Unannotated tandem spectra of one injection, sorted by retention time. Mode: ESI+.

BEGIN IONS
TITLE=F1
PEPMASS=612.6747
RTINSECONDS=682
236.0949 4
482.3804 50
483.4014 16
484.4073 4
500.3999 100
501.3514 33
502.3004 5
END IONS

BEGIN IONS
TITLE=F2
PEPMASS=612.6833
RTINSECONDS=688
415.2406 6
482.4241 36
483.3806 16
484.3694 3
500.3707 100
501.3778 32
502.4252 5
END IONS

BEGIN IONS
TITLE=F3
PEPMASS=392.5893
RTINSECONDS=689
159.1259 70
172.1091 71
174.1260 100
252.1847 39
267.1456 84
268.1427 42
321.1597 48
363.3137 63
364.2636 42
373.2869 58
END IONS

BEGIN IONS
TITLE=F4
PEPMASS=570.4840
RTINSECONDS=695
177.1206 4
221.0841 3
265.0764 4
283.1293 3
327.1689 3
371.1792 100
372.1848 18
552.3461 3
553.3137 30
554.3545 5
END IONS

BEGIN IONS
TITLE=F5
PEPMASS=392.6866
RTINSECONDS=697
172.1376 20
195.0441 43
251.0776 30
265.1659 53
266.1442 20
267.0983 40
307.1788 32
321.1714 35
373.2711 56
377.2393 100
END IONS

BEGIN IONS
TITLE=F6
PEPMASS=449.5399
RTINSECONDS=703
227.0531 13
266.0843 10
267.1367 16
268.1276 13
296.1047 13
309.1646 10
324.1675 20
413.3101 14
431.3313 24
433.2552 100
END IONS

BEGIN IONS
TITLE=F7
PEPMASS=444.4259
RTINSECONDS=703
285.1720 9
391.2464 7
392.2512 5
409.2609 100
410.2773 39
425.2583 5
426.9107 9
427.2608 47
427.7610 7
428.2730 18
END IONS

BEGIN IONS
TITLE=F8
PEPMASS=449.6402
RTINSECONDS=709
339.0591 18
387.2180 10
389.3314 16
403.2534 10
414.9293 12
430.2310 31
431.1978 85
431.3867 16
432.2996 40
433.2370 100
END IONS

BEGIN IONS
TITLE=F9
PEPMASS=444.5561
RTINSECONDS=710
311.3012 9
397.2606 11
399.2928 7
409.3088 100
410.2822 29
415.2584 9
425.2697 73
426.2802 30
427.2136 49
428.2113 6
END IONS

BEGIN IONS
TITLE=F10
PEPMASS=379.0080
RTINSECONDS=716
145.0862 30
159.0869 24
199.1744 35
253.1424 100
267.2783 23
281.2543 21
283.2178 23
293.2178 34
295.1976 81
309.2030 82
END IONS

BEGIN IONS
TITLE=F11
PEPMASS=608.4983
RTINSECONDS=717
267.1013 2
377.3055 100
378.3135 26
379.3139 2
393.2675 3
395.3029 11
411.3239 2
429.2690 3
END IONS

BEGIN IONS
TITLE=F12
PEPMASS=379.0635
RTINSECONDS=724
157.1166 80
159.0816 70
171.1161 88
195.1031 69
197.0989 29
251.1179 45
253.1687 99
293.1618 100
295.1899 26
309.2025 40
END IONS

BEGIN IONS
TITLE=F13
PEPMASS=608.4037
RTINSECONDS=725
295.2316 10
377.3303 100
378.3304 29
395.3067 9
496.3399 11
589.2209 8
590.1246 8
591.2654 14
598.5160 9
598.7832 11
END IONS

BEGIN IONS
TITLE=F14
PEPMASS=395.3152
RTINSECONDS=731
251.1360 36
269.1784 32
293.2041 38
294.1714 9
307.2254 14
311.2270 74
312.1821 10
375.2686 14
377.2905 100
378.3138 23
END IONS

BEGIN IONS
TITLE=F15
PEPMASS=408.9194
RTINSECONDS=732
239.1287 36
263.1600 34
265.1560 43
283.1671 27
351.2927 38
379.2809 36
381.2879 59
389.2110 59
390.2619 31
391.2928 100
END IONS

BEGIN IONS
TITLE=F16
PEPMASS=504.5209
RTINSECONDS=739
315.1748 100
316.1609 26
317.2702 4
333.1908 21
334.2412 4
457.8656 4
458.2057 6
458.4157 5
459.2008 30
460.1435 7
END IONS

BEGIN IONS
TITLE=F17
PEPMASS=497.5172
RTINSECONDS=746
283.1570 46
381.2614 11
427.2772 11
439.1680 12
463.4030 11
478.3172 72
478.8939 13
479.3066 100
480.3025 48
481.3938 13
END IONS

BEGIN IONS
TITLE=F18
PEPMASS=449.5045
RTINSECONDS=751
259.0862 16
369.2972 24
405.2997 21
406.3438 31
413.3529 19
430.2942 44
431.1960 100
432.2093 55
433.2106 28
439.8027 22
END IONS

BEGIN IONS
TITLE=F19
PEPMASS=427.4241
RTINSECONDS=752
257.1901 11
283.1647 10
285.1914 38
303.1519 13
339.1447 13
381.2709 15
391.2664 17
408.2875 16
409.2917 100
410.3029 21
END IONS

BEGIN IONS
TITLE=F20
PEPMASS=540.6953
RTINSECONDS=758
283.1899 6
285.1925 6
309.1301 5
327.1370 40
328.1678 7
482.2389 5
522.0133 5
522.4021 9
523.3270 100
524.3628 27
END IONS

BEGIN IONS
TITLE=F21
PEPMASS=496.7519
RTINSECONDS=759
283.1535 28
284.1837 5
369.2728 27
381.2663 5
435.2646 4
477.3263 10
478.3954 29
478.9284 9
479.3319 100
480.3004 40
END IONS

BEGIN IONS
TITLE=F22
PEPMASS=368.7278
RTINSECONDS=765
132.9906 73
164.1466 42
289.1780 72
324.3159 100
344.8041 50
346.3521 65
347.2407 60
348.0242 46
349.2744 57
351.2657 73
END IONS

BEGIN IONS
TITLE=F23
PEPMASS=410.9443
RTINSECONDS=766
267.1298 31
269.1312 19
283.1651 29
285.1385 100
339.2083 19
351.2265 30
381.2978 35
391.2738 61
392.2475 35
393.2686 85
END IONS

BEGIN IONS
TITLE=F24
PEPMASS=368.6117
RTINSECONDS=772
157.0840 13
170.9281 25
237.1120 18
296.2755 62
307.2941 14
322.6808 15
324.3617 100
325.9621 20
333.2644 30
349.1010 17
END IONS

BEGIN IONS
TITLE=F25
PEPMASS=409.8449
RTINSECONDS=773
223.1142 9
267.1554 8
283.1189 8
284.1389 14
285.1677 9
307.1447 7
321.1792 6
381.2594 100
382.2651 36
391.2799 36
END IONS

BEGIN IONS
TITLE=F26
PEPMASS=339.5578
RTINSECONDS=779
177.1627 6
199.1785 7
209.2535 6
227.2029 8
241.1595 11
255.2299 6
303.3333 26
304.2969 6
321.3039 100
322.3165 18
END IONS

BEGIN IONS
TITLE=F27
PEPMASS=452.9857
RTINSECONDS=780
295.1373 18
309.1547 60
312.3606 100
325.1345 45
411.1874 50
413.2243 95
431.7756 17
433.4589 16
434.1347 19
435.2983 39
END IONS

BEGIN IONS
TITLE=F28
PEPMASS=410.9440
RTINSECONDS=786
125.1468 10
173.0892 10
191.0643 20
215.1233 7
265.1418 7
267.1466 16
323.2437 7
391.2423 8
393.2914 100
394.2693 29
END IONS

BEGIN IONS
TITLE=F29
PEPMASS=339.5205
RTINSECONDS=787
133.0219 16
155.0582 12
199.1828 20
227.0552 12
263.1478 16
269.1362 15
303.2302 24
321.2608 100
322.1240 21
322.3126 17
END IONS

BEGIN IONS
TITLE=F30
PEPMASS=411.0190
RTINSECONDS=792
191.0894 16
215.1006 8
267.1690 17
269.1209 9
327.2150 12
341.3167 8
391.2567 13
392.2337 10
393.2733 100
394.3272 19
END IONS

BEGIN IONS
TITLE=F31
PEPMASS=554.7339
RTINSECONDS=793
283.2164 5
309.1276 6
327.1713 15
328.1789 4
370.9756 7
371.2307 5
435.3251 4
537.3364 100
538.3333 40
539.3436 10
END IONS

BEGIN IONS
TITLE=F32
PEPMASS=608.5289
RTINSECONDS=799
309.2716 100
310.2052 23
339.2906 11
355.0614 13
563.5113 8
589.4052 11
590.1864 13
590.5529 19
591.2942 77
592.3479 11
END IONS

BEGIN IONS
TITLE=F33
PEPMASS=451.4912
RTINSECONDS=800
239.1383 31
312.3821 46
376.9030 6
393.0762 6
405.2798 15
406.3935 12
407.1953 9
433.2530 23
434.3745 15
435.2984 100
END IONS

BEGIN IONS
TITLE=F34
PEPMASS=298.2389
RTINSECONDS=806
143.0979 31
151.0531 31
158.1747 70
209.1467 33
241.1318 42
250.0532 33
253.0061 39
278.2821 39
279.3295 31
280.0956 100
END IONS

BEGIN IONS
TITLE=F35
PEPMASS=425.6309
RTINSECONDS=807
239.1107 8
301.1113 8
327.2091 13
379.2872 12
380.2820 11
381.2560 7
406.2667 9
407.2587 100
408.2685 34
409.3302 11
END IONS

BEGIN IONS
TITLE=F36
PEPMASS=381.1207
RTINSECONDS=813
253.0773 66
281.1995 33
295.1922 41
309.2656 44
351.0845 31
361.0115 66
362.1552 80
362.9654 51
363.2030 100
364.2696 45
END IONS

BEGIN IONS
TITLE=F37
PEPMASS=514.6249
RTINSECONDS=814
221.2409 3
240.2663 24
241.2657 4
398.2325 5
422.5038 100
423.5115 28
424.4383 2
496.4295 2
497.1734 3
504.7116 3
END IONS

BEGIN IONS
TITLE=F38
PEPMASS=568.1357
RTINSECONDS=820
177.0892 2
313.2465 5
327.1982 11
357.2305 7
463.3869 4
551.3672 100
552.3233 25
END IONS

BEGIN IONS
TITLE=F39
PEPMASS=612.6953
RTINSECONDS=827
255.2780 48
283.2985 64
307.2925 24
355.0104 28
356.0386 20
371.1435 20
594.3325 20
595.3914 100
596.3739 22
597.2920 16
END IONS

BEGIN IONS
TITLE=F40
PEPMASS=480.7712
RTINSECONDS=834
239.1644 4
283.1421 25
355.2039 8
435.0906 3
435.3230 3
461.3973 3
462.2080 8
463.3401 100
464.3510 25
465.3293 38
END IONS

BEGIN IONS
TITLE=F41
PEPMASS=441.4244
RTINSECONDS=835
227.1924 15
229.1490 27
230.0704 15
247.1108 16
248.2459 17
381.2348 21
422.3257 100
423.3161 89
424.4339 31
425.2138 41
END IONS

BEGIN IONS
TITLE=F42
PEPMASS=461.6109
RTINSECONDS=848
205.0039 17
311.2727 37
312.2648 12
404.2293 19
415.2231 22
425.2576 20
443.1847 80
443.5441 14
444.2289 22
445.3600 100
END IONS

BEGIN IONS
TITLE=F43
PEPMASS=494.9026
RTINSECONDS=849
270.3109 100
271.2687 20
283.1307 51
298.2733 10
449.3396 14
475.2476 11
476.4045 31
477.3341 44
478.2782 31
479.2999 29
END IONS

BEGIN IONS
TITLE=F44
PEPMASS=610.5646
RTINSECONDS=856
268.9651 14
269.9478 4
270.9812 3
284.9773 10
285.9548 3
355.0457 100
356.0191 31
356.9902 10
371.1254 2
414.9409 3
END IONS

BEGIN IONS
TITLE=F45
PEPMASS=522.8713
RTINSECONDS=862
268.1866 3
269.2972 5
270.3323 86
296.2657 7
297.3349 3
298.3416 100
299.3229 18
419.3066 2
439.3672 2
449.2097 2
END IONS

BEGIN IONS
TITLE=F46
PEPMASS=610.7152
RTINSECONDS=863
268.9446 11
269.9385 3
284.9887 8
285.9838 2
355.0219 100
356.0024 32
357.0156 15
371.0069 2
END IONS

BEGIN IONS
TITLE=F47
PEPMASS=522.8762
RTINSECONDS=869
269.2430 5
270.2773 69
298.3373 100
409.3572 8
411.2693 6
465.2999 5
504.1346 9
505.0139 6
505.3114 19
507.3496 14
END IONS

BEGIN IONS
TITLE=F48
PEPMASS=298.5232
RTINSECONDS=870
180.0456 42
185.9277 31
195.0387 70
236.1782 36
251.1779 27
251.9948 30
254.3004 59
280.0301 100
280.2079 36
281.1420 43
END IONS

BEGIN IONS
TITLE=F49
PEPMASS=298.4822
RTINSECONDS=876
109.1468 72
121.1468 93
174.9906 88
176.8969 88
219.1158 88
263.1841 92
279.9906 100
280.2122 80
280.9785 82
282.2438 72
END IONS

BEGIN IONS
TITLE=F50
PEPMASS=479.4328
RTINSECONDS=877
189.1035 7
197.0892 44
355.1816 9
433.3349 8
434.2887 13
435.3334 12
460.3943 20
461.3377 100
462.3110 46
463.3214 30
END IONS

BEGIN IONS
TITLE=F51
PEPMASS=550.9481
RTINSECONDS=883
283.1766 3
296.3333 4
298.3055 100
299.3528 23
300.2847 3
368.7421 2
534.8566 3
535.3926 41
END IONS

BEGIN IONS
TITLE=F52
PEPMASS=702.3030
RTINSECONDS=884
297.0248 12
355.0410 39
371.0413 24
429.0450 100
430.0333 37
445.0135 46
446.0835 14
503.2117 12
683.4741 16
685.3875 23
END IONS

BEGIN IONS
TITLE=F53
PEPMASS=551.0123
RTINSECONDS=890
283.1939 4
296.3487 6
298.3420 100
299.3149 17
505.1802 4
532.3868 4
533.3249 5
534.5382 6
534.9366 4
535.3442 62
END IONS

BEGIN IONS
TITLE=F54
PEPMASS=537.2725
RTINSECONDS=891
197.0664 13
213.0575 10
253.1118 10
255.1443 100
256.1251 14
491.4306 30
518.0903 8
518.4612 16
519.4161 15
520.4247 14
END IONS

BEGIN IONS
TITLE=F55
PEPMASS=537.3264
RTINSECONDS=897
197.1262 22
213.0465 11
255.1162 100
256.1491 12
283.1347 17
491.2880 18
518.5319 15
519.4384 29
520.3475 9
521.2778 13
END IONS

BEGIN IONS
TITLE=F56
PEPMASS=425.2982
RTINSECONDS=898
239.1403 23
240.2048 3
255.2024 3
297.1979 5
365.1864 5
378.2668 4
405.2783 6
406.3445 21
407.2415 100
408.2582 35
END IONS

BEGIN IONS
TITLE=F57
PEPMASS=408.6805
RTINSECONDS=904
226.1588 31
268.1525 25
350.2599 94
351.2894 23
364.3081 30
366.2870 100
367.3015 28
380.2666 33
390.2533 36
391.2986 27
END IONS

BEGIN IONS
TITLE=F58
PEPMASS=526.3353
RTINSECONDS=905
255.0741 11
327.1971 100
328.1711 12
399.2094 11
507.0787 5
507.3262 12
508.3782 11
508.7647 8
509.3024 95
510.2871 20
END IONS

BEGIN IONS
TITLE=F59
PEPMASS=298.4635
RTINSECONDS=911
101.0218 20
111.1403 43
133.0009 57
199.0518 22
212.9278 30
268.3271 16
279.3167 26
280.0784 100
282.3047 37
296.2070 52
END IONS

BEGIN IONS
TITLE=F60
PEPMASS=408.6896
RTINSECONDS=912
195.1163 19
268.1522 16
283.1658 17
350.2459 32
363.2487 22
364.2909 15
366.2415 26
380.3000 15
390.2654 15
391.2527 100
END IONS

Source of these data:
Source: Fungi
Instrument: amaZon X
Preparation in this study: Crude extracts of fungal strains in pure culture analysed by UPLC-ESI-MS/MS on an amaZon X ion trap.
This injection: method: UPLC-ESI-MS/MS, amaZon X; setting: root endosphere isolate; material: crude extract of pure fungal culture
Data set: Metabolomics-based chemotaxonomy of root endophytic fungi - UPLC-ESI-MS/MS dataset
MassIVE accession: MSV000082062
